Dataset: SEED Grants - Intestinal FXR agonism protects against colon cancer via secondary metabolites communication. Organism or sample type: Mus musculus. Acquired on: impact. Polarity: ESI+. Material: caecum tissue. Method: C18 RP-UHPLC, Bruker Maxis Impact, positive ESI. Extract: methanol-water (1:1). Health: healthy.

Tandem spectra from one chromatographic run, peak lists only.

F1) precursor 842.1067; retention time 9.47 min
strong (>30%): 117.0918 157.1211 175.1356 233.1778 389.2496 447.2921 505.3354 563.3754 621.4252 679.4556 680.4426 737.5070
medium (5-30%): 564.3973 795.5697

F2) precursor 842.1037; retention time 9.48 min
strong (>30%): 117.0910 233.1734 313.2016 389.2527 447.2967 505.3306 563.3754 621.4118 679.4625 737.4962
medium (5-30%): 157.1248 175.1336 680.4671 795.5375

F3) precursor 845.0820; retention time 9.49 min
strong (>30%): 845.0852
medium (5-30%): 117.0952 233.1740 313.1969 389.2509 447.2903 505.3334 563.3723 564.3795 621.4303 622.4205 679.4651 737.5115 795.5392

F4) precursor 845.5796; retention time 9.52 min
strong (>30%): 505.3400 737.4991 845.5820
medium (5-30%): 99.0767 157.1250 233.1727 313.2006 387.2369 447.2954 563.3782 621.4227 680.4614 795.5417 796.5347

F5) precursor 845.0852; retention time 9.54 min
strong (>30%): 233.1779 505.3309 845.0828
medium (5-30%): 157.1070 175.1319 244.1668 308.1687 437.8384 447.3000 564.3777 621.4024 679.4457 737.4869 795.5640

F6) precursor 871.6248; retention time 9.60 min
strong (>30%): 117.0916 157.1239 175.1333 233.1784 389.2511 447.2876 448.2939 505.3397 563.3817 621.4176 679.4578 737.4948 795.5493 854.5914

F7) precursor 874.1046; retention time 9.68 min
strong (>30%): 874.1027
medium (5-30%): 117.0908 233.1732 284.8141 389.2477 445.2827 447.2948 503.3248 505.3355 563.3710 621.4235 679.4546 737.5063 738.4994

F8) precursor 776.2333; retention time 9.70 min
strong (>30%): 223.0655 225.0435 299.0611 355.0690 359.0247 373.0826
medium (5-30%): 281.0521 285.0152 356.0728 357.0679 371.0981 372.1004 429.0849 430.0842

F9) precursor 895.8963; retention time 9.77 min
strong (>30%): 117.0911 175.1315 233.1752 291.2140 512.6760 621.4195 679.4591 699.4743 737.5053
medium (5-30%): 157.1251 186.1234 438.2889 447.3023 563.3857

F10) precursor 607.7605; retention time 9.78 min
strong (>30%): 157.1223 233.1707 244.0775 331.2103 371.2357 389.2514 447.2958 505.3373 563.3750
medium (5-30%): 184.8937 313.2120 390.2609 438.2899 467.3094

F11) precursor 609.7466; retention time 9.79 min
strong (>30%): 609.7466
medium (5-30%): 185.1192 323.2120 331.2064 351.2254 389.2517 438.2827 447.2957 505.3430 506.3445 554.3684 563.3711 564.3677 607.3876

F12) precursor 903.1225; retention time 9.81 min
strong (>30%): 903.1271
medium (5-30%): 117.0894 157.1220 175.1343 233.1738 389.2559 505.3284 563.3758 621.4167 679.4579 737.5043 795.5422 796.5406 853.5811
